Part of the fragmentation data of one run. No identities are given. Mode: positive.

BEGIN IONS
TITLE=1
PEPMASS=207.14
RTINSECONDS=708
71.9383 30
88.9809 25
132.8709 34
144.9088 29
150.8763 98
160.9411 35
165.0457 74
175.0235 28
189.0516 100
191.0141 33
END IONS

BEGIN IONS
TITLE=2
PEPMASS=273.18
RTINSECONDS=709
94.9127 8
108.8859 25
122.9372 28
177.0278 14
178.9960 100
197.0486 83
209.0365 15
215.0136 7
226.9609 25
255.0490 17
END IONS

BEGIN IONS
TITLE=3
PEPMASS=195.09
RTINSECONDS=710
88.9140 7
132.9752 9
134.9116 13
137.9461 22
149.0095 19
151.0062 8
152.9616 7
162.9565 11
166.8616 100
176.9388 59
END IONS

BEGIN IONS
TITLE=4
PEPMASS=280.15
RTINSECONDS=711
211.9621 15
220.0521 22
223.1225 11
223.8889 10
234.0687 12
237.9797 10
248.1048 89
252.0044 19
261.9861 100
263.2430 9
END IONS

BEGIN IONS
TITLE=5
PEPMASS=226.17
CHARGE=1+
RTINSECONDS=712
142.0159 12
147.8864 8
165.9781 16
169.9337 100
180.0210 12
181.1035 8
183.9665 87
197.9379 45
207.8607 90
209.0178 22
END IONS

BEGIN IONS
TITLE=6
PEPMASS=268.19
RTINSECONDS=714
153.1010 6
190.9271 8
194.0245 8
211.9971 100
222.0788 15
226.0781 16
233.1306 9
239.9276 7
250.0441 56
250.9525 28
END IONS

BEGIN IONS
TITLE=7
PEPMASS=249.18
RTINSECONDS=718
146.9471 6
175.0518 14
189.0862 21
191.0872 6
193.0689 5
203.0788 14
206.9879 11
213.0828 5
220.9859 6
231.0222 100
END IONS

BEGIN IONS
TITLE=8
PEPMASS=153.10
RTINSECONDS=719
82.9461 77
83.9790 33
92.9471 11
94.9927 22
96.9049 11
107.0150 48
108.9999 15
110.9561 27
124.9234 65
134.9460 100
END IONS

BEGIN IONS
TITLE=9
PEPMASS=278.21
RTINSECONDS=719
201.1865 3
209.9417 8
220.9681 7
222.0047 19
232.0685 7
234.9482 10
236.0347 100
250.0425 7
260.0013 31
260.9767 5
END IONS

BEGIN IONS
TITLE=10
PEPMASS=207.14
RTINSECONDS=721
71.9103 19
132.8561 50
145.0892 24
147.0169 23
150.9039 75
160.9356 17
164.9062 53
174.9804 19
178.9401 38
189.0719 100
END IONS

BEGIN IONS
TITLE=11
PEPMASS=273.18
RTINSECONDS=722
94.9112 7
108.9177 17
122.9705 23
176.9748 7
178.9875 100
197.0118 93
209.0785 5
215.0959 6
226.8963 13
255.0390 13
END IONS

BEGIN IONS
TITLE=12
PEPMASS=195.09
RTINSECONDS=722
88.8757 15
125.0322 9
135.0151 17
136.9265 11
138.0106 29
148.9112 31
162.9874 21
166.8953 78
176.9386 100
177.8942 9
END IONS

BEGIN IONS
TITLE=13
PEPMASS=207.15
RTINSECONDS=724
88.8782 12
133.0246 29
145.0323 13
146.9225 16
150.8970 48
161.0338 13
164.9837 39
174.9724 12
188.9079 100
192.0199 12
END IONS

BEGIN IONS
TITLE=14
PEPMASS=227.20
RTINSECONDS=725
154.9211 4
169.9687 100
170.8880 5
185.0224 6
191.0421 8
194.9942 8
195.8961 77
199.0511 4
208.9170 40
210.0354 4
END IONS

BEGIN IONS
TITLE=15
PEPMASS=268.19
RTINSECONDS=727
158.8549 17
183.0661 31
211.9786 100
222.0410 34
223.9845 17
225.9568 32
236.0811 31
249.9582 69
251.0039 30
253.1141 18
END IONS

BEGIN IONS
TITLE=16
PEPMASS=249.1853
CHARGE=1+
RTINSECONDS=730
172.9556 5
174.9857 8
188.9890 13
193.0709 6
202.9949 12
204.9566 4
207.1104 8
213.1118 6
231.0050 100
232.1026 4
END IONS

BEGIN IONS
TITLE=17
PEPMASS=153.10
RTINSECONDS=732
82.9245 58
83.9344 32
92.9455 13
94.9072 10
106.9257 45
108.8817 63
110.9162 25
124.8359 48
134.9660 100
136.0343 17
END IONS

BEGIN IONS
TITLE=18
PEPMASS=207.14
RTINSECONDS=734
132.9688 25
145.0641 18
147.0103 19
149.0719 15
150.8854 64
160.9832 22
164.9992 42
174.9559 21
179.0362 41
189.0135 100
END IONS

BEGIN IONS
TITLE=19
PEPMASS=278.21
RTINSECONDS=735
145.1175 4
201.0219 15
204.0461 8
209.9257 13
222.0584 10
231.8965 3
236.1246 9
250.1051 4
259.9696 100
262.9602 3
END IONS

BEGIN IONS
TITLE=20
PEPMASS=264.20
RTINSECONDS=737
166.9651 10
175.8941 14
179.1425 51
190.9925 31
199.9548 18
207.9470 17
227.9661 15
246.0124 100
246.9224 24
249.1147 15
END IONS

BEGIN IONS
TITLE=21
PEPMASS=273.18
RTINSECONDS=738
94.9155 7
99.9855 5
100.9316 4
108.9407 13
122.9535 16
179.0288 100
196.9948 86
215.0260 4
226.9363 14
255.0835 24
END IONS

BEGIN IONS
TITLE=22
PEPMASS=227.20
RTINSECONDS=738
134.9017 4
167.0689 7
169.9177 100
171.0514 5
184.9445 7
191.0542 6
194.9174 10
195.9509 82
198.9851 6
208.9841 40
END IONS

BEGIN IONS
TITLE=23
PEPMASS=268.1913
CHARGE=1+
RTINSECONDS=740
185.1990 13
211.9779 15
222.0244 12
226.0912 24
233.0664 17
237.0311 13
239.8394 11
249.9875 100
250.8243 63
252.0168 11
END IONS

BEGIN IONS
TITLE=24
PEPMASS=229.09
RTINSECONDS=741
150.8987 100
154.8087 9
167.0970 5
172.9357 13
187.0483 9
193.1939 5
196.9523 8
200.9807 9
210.9683 40
212.0264 9
END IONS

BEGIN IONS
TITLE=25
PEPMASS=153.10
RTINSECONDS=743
68.9325 13
82.8797 61
84.0625 26
96.0390 7
104.8634 6
107.0091 34
110.9335 26
120.9109 100
124.9451 36
134.8733 99
END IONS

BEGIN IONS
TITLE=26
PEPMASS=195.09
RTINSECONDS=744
124.9807 14
132.9267 14
135.0102 13
137.8564 29
138.9852 11
148.9991 21
152.9824 15
163.0429 22
166.9651 42
176.9511 100
END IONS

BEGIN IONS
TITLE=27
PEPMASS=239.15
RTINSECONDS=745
164.8934 14
171.0098 12
174.9092 10
181.9965 68
182.9704 28
195.0246 29
197.0495 24
206.9035 20
211.1174 13
221.0102 100
END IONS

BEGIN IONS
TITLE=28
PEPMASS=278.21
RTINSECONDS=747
193.1255 5
200.9855 14
203.9861 9
209.9063 10
222.0551 13
233.9724 6
236.1925 5
245.9328 7
250.0941 9
260.1526 100
END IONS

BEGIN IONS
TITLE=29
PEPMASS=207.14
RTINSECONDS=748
71.9224 12
88.9422 11
132.8559 22
145.0484 13
147.1044 15
150.9606 43
160.9063 15
164.9494 19
179.0736 28
188.9739 100
END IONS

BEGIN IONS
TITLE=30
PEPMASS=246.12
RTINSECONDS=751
97.8852 50
99.0094 3
99.9784 3
111.8760 2
118.9302 12
132.9459 3
139.9555 42
160.9360 2
203.9945 100
227.9149 33
END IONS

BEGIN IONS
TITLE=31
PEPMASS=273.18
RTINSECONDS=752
95.0299 7
109.0007 14
122.9602 14
179.0434 80
197.0283 100
212.9862 6
215.0171 5
217.0603 5
227.0236 16
255.0480 46
END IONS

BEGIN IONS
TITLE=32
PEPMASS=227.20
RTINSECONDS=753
157.0260 4
169.9400 100
170.8981 9
180.9720 4
184.9245 8
191.0766 7
194.9103 6
195.9408 84
199.0862 4
208.9747 32
END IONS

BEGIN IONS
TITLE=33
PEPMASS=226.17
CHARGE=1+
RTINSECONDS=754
90.9630 5
141.9056 15
165.8864 6
170.0284 100
180.0343 16
183.9153 74
194.0133 16
198.0657 25
207.9537 81
209.0798 27
END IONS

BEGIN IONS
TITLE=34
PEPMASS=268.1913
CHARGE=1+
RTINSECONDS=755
125.8816 32
183.1057 32
190.9783 22
222.0730 19
224.1267 18
225.9667 19
235.9831 17
240.0481 17
250.1151 100
250.9027 53
END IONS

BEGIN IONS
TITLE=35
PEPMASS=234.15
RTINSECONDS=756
116.9028 13
147.9736 16
174.9391 10
175.8733 15
177.9417 10
188.0536 11
191.9455 21
205.9754 22
215.9780 44
217.0660 100
END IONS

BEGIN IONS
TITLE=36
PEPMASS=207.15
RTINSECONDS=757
71.8918 14
132.9018 26
145.0072 14
147.0036 19
149.0129 15
151.0344 38
160.9891 22
164.9063 31
178.9981 24
188.9731 100
END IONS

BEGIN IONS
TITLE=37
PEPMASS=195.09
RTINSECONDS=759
107.0048 16
120.9898 17
124.8862 23
134.9457 23
137.8437 24
149.0351 19
162.8739 23
166.8756 19
176.9236 100
180.0002 19
END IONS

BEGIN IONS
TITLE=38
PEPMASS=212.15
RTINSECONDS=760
118.9153 7
125.9640 11
138.0053 4
166.0519 6
170.0518 100
176.0450 7
179.9044 7
184.0852 7
194.0717 41
195.0471 19
END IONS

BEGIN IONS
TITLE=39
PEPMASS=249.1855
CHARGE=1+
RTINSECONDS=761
174.9972 5
189.0627 13
190.9907 5
193.0198 6
202.9863 6
205.0442 4
206.9824 10
221.0504 5
231.0301 100
231.9433 14
END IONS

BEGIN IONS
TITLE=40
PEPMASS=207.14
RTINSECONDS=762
133.0357 38
144.9437 21
147.0384 16
149.0969 18
150.9843 53
160.9990 26
164.8676 35
179.0894 44
188.9598 100
191.9981 24
END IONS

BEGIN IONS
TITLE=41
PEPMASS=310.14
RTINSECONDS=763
245.9545 5
254.1784 10
264.0564 20
265.1102 8
266.0252 88
267.1263 6
275.0757 48
278.0907 10
292.0267 58
293.0004 100
END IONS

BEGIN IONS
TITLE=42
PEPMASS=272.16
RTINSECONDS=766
194.1094 12
195.9856 10
198.8687 51
211.9517 38
216.0835 25
226.1170 11
230.0293 15
239.9810 18
243.8319 13
254.0638 100
END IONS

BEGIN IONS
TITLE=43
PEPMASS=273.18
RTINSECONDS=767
122.9880 11
178.9823 40
189.0265 8
196.9918 75
213.0425 10
217.0322 7
227.0841 10
237.0224 9
242.9986 10
255.0774 100
END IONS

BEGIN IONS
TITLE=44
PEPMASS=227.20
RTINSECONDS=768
154.9535 4
158.9755 3
169.9328 100
170.9198 9
185.0773 8
190.9618 8
195.0048 13
195.9041 88
198.9841 4
208.9606 33
END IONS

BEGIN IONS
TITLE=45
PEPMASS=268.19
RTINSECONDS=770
116.0317 22
183.0594 100
191.0079 30
212.0245 29
222.0954 32
225.9352 45
236.0521 35
240.0635 19
250.0570 98
250.9090 58
END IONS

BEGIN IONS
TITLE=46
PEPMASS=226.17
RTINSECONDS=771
142.0323 20
147.9850 11
169.9254 81
180.0023 12
183.9766 90
190.1319 7
193.9357 13
197.9314 17
207.9124 100
209.0449 20
END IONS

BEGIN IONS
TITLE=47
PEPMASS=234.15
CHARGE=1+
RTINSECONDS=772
146.0995 12
148.0121 13
159.9305 14
175.0249 4
178.1081 7
188.0179 10
192.0978 7
206.0066 13
215.9817 28
216.8951 100
END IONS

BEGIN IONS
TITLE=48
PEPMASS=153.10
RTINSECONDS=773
82.9725 93
83.8999 51
92.9686 18
94.9619 14
107.0690 14
109.0402 50
111.0599 14
120.9162 100
124.9734 60
134.9317 100
END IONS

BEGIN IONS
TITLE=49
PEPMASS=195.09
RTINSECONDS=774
89.0288 12
110.9923 9
125.0120 14
134.9278 22
137.9678 27
149.0068 25
163.0079 17
167.0784 34
176.9574 100
179.9420 14
END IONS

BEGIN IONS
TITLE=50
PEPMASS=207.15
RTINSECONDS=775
71.9466 17
132.9019 48
145.1146 22
149.0178 18
151.0555 80
160.9635 31
164.9414 40
179.1014 30
189.0045 100
191.9304 22
END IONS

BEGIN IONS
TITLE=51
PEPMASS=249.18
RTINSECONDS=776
147.0987 5
175.0257 6
188.9642 24
190.9805 5
193.0249 11
203.0069 15
207.0776 6
213.0597 6
231.0157 100
231.9965 13
END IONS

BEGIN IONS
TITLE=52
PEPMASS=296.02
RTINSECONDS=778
214.0420 15
215.0498 100
250.0185 14
END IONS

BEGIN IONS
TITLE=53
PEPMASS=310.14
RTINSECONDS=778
153.0261 11
169.0394 32
170.0069 13
222.1379 9
265.1551 13
266.0250 100
275.1785 13
278.0450 86
292.0391 61
293.0420 37
END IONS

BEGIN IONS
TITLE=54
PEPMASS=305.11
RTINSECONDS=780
121.8954 5
152.9342 53
168.9284 100
232.9905 2
245.0593 3
259.0187 10
261.0941 5
273.1815 3
277.0540 4
286.9460 27
END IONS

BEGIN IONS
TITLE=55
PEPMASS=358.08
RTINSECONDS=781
110.9245 1
138.9503 7
174.0150 34
312.1487 2
323.0109 7
340.4204 20
341.0057 100
END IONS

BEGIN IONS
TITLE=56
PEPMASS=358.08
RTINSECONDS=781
55.9964 5
103.8672 5
138.9943 36
174.0927 10
177.1034 4
250.0830 5
323.1691 12
326.9711 5
341.1789 43
358.0844 100
END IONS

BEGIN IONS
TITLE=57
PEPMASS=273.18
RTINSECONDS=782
178.9629 18
188.9351 10
196.9814 25
216.9812 20
226.9023 9
241.0233 11
243.1263 25
244.9386 10
255.0022 100
256.0130 10
END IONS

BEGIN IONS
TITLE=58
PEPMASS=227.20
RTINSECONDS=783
154.8949 4
169.9503 100
171.0527 7
184.0499 5
184.9967 6
191.0050 11
195.0013 15
195.9424 89
198.9947 4
208.9861 45
END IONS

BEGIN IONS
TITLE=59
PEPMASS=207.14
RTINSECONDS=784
72.0475 13
122.8825 23
125.0425 22
132.9264 33
146.9852 22
151.0387 58
160.9486 26
164.9905 27
189.0341 100
191.9405 24
END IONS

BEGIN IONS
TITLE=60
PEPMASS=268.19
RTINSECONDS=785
110.0117 22
115.9655 26
182.9531 34
221.9238 21
232.9788 41
236.0791 25
240.1917 21
250.0502 100
251.0706 68
252.9894 19
END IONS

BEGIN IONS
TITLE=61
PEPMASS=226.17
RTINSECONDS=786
141.9786 6
148.0643 8
165.1239 5
166.0534 13
169.9563 100
184.0551 68
193.9616 9
197.9613 21
207.8519 79
209.1063 8
END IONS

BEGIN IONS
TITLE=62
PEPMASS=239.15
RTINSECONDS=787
71.9046 4
169.0016 5
181.9615 24
182.8757 5
192.9576 14
195.1291 7
197.0508 8
206.9497 4
211.0166 5
220.9255 100
END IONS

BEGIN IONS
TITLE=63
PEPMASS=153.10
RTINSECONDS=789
58.9387 13
83.9242 11
92.9340 11
94.9449 100
96.9031 24
107.0555 35
108.8796 65
110.9524 19
120.9580 38
134.9309 71
END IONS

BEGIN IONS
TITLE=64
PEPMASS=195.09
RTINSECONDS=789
106.9758 11
120.9138 10
132.8946 9
134.9907 17
137.8698 23
139.0025 14
149.1024 21
163.0251 15
166.9478 9
177.0457 100
END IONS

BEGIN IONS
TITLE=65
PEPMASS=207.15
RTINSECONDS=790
122.9696 25
132.9353 40
146.9774 24
149.0269 15
151.0204 48
160.9512 18
165.0275 20
175.0315 14
188.9479 100
191.9894 16
END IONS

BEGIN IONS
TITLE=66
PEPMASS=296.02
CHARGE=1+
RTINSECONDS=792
214.0419 14
215.0498 100
250.0189 13
END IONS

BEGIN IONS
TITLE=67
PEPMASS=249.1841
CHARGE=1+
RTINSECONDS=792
175.0079 4
188.9594 14
191.1432 8
193.0491 10
202.9568 14
207.1579 9
213.0659 6
221.0235 6
231.0070 100
232.0533 15
END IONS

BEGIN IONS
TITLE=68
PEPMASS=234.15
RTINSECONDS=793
112.9632 13
113.9939 17
174.9430 7
175.9530 12
178.0398 12
190.9909 27
191.9651 100
206.0036 7
216.0186 45
216.9364 51
END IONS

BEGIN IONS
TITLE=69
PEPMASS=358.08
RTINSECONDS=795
110.9168 1
138.9127 12
173.9275 56
311.8579 4
322.0357 3
322.9286 9
326.0064 1
340.1241 17
340.9811 100
END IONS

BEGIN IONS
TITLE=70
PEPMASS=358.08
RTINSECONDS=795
71.0116 6
138.9942 38
174.0885 7
188.1364 5
225.7533 6
276.7353 6
298.8918 5
323.1674 10
341.1783 25
358.0843 100
END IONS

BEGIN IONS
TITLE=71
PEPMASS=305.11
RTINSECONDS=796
152.9705 82
168.9629 100
235.1026 11
257.1089 46
259.0084 38
260.9155 11
269.1308 11
272.1495 8
276.9576 12
287.0141 79
END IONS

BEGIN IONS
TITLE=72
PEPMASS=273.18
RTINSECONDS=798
179.1104 7
189.0241 7
197.1064 20
212.9708 8
216.8689 7
227.1824 27
237.0510 10
245.0223 13
254.9906 100
256.0776 8
END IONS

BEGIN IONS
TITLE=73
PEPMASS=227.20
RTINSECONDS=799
157.0363 5
166.9410 3
169.9608 100
170.9444 5
185.1078 4
191.0822 7
195.0986 13
195.9423 73
199.0644 4
208.9161 25
END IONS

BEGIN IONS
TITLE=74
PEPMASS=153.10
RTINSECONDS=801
58.9948 7
82.9771 25
83.8900 12
94.9299 100
97.0328 32
106.9955 15
108.8896 71
120.9056 31
124.9564 10
134.9436 67
END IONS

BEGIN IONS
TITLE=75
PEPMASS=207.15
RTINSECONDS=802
88.9129 24
128.9019 17
132.9037 42
149.0173 17
151.0474 75
164.8807 28
174.8887 23
178.9796 18
188.9784 100
191.9969 16
END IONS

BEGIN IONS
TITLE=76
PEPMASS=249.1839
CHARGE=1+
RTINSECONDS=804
132.9243 5
160.9403 4
188.9677 17
191.0737 6
192.9512 8
203.0738 17
207.0533 10
212.9964 6
230.9859 100
232.0462 7
END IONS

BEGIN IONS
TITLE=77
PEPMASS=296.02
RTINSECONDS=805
62.9903 3
65.8920 2
94.1305 2
125.8499 2
132.9088 2
138.1845 3
214.0422 13
215.0497 100
237.7945 2
250.0179 18
END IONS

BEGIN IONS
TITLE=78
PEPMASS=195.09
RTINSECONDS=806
88.9255 14
124.8429 15
133.0968 14
134.9504 14
137.8614 26
149.1079 27
162.8649 14
165.1787 9
166.9677 24
176.9795 100
END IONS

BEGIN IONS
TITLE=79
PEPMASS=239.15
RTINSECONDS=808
170.9754 16
181.9737 96
183.0114 25
193.0692 20
195.0017 47
197.0651 32
202.9184 17
206.8847 23
211.0726 18
220.8706 100
END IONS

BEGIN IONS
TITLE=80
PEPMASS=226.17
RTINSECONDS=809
141.9557 14
143.9561 10
147.9361 9
151.9494 6
170.0319 100
183.9896 87
190.0073 5
198.0642 20
208.0766 73
209.1358 5
END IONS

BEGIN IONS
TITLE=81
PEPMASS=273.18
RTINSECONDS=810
179.0161 9
180.0127 33
197.1182 18
199.0361 11
217.0766 11
225.1080 11
227.0696 100
244.9241 35
255.0317 94
256.0552 9
END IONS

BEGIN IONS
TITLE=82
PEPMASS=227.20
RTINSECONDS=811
152.9731 3
157.0470 8
158.8174 3
169.9573 100
170.9338 8
185.0080 4
191.0401 3
194.9967 5
195.9727 98
209.0323 20
END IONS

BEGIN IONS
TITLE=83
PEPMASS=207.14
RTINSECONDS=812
71.9128 16
88.9049 16
122.9758 23
132.9747 50
144.8497 18
146.9628 18
148.9967 14
150.9968 59
165.0163 15
189.0122 100
END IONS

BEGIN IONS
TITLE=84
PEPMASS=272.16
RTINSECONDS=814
86.0574 2
103.8815 29
178.9450 100
187.0814 3
198.9077 6
229.9853 2
240.1208 3
244.1761 3
254.0544 11
254.9950 9
END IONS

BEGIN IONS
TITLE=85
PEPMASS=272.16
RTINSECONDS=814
51.9644 6
78.0058 6
104.0700 19
135.9415 6
179.0853 100
187.1466 7
202.8048 6
243.9507 5
249.1941 5
257.1792 6
END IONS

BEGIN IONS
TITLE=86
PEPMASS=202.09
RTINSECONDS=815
124.0341 13
132.0983 8
141.9483 7
145.8439 100
157.0110 10
159.8761 10
170.0517 17
174.0456 12
184.1036 22
184.9051 47
END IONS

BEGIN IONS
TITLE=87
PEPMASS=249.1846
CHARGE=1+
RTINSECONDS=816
160.9927 4
189.0394 16
190.9903 4
193.0572 17
203.0247 13
207.0231 6
212.9921 6
231.0382 100
232.0512 4
233.0718 5
END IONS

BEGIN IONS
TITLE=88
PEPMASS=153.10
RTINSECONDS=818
81.0772 5
82.9522 30
92.9781 10
94.9413 74
96.9568 26
107.0106 33
110.9823 10
120.8856 88
135.0203 100
136.0766 18
END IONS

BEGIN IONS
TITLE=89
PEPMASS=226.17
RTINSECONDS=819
141.9985 20
144.0490 20
148.0526 7
165.9884 5
169.9102 88
182.0527 4
184.0429 100
197.9178 22
207.9553 61
210.9987 8
END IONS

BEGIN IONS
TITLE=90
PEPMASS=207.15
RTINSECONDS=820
122.9118 26
133.0134 40
147.0500 16
148.9309 22
150.9087 53
160.8998 18
164.9331 22
174.9869 19
178.9795 14
189.0467 100
END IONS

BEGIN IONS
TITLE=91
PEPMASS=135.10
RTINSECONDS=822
72.9167 3
89.9517 8
102.9167 100
106.9013 95
END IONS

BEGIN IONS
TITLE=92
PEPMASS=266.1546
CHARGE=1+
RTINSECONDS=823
136.0189 18
170.9529 14
183.1174 21
211.1174 28
218.0316 22
222.1095 13
226.0349 15
240.0947 22
250.1080 100
253.0379 18
END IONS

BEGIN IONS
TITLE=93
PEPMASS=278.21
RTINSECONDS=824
176.1071 3
177.9704 3
200.9280 3
209.9003 15
235.0628 14
236.0453 100
246.0536 4
250.0926 7
259.9996 23
263.0757 4
END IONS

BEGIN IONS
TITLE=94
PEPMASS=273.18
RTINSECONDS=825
178.9944 10
179.9889 18
197.0846 12
199.0746 11
215.0613 12
216.9966 11
227.0450 35
237.0157 10
244.9803 22
255.1045 100
END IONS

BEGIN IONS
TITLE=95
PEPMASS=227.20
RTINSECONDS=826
158.8295 3
169.8887 100
170.9173 7
180.9886 2
182.9475 2
185.0129 4
195.0313 6
195.9337 95
199.0650 2
208.9740 24
END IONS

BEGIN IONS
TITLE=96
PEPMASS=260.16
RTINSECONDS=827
97.8907 46
118.9559 27
119.9274 73
174.9947 41
176.1287 44
218.1442 65
225.1053 22
231.9553 28
241.9909 100
242.8960 64
END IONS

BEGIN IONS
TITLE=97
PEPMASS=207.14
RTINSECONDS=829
71.9272 13
122.8973 25
132.9368 43
144.9000 22
147.1242 22
150.9118 75
161.0349 13
165.1007 23
179.0703 17
188.9825 100
END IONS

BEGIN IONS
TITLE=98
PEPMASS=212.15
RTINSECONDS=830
125.9622 22
127.0371 7
163.0187 10
165.9633 14
169.0319 13
170.0310 100
180.0945 21
183.8344 26
193.8788 86
195.0685 13
END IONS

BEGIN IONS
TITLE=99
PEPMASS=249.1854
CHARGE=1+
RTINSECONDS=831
174.9773 5
189.0352 16
190.9606 5
192.9412 32
202.9895 7
204.9562 4
206.9818 4
213.0246 8
231.0229 100
233.1622 5
END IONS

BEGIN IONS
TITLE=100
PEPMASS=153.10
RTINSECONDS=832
83.9446 24
92.9419 23
94.9907 24
104.8674 15
107.0017 17
108.9382 55
110.9974 40
120.8818 73
125.0523 43
134.9837 100
END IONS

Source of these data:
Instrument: LTQ Orbitrap XL
Preparation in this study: LC-HRMS/MS on LTQ Orbitrap XL, positive electrospray ionization mode.
Study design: Non-target screening of polar organic contaminants in Swiss wastewater effluent using high resolution MS/MS.
Method: positive mode, LTQ Orbitrap XL
Material: wastewater effluent
Project: Characterising Swiss Wastewater with HR-MS/MS 2014
Keywords: Wastewater effluent
Accession: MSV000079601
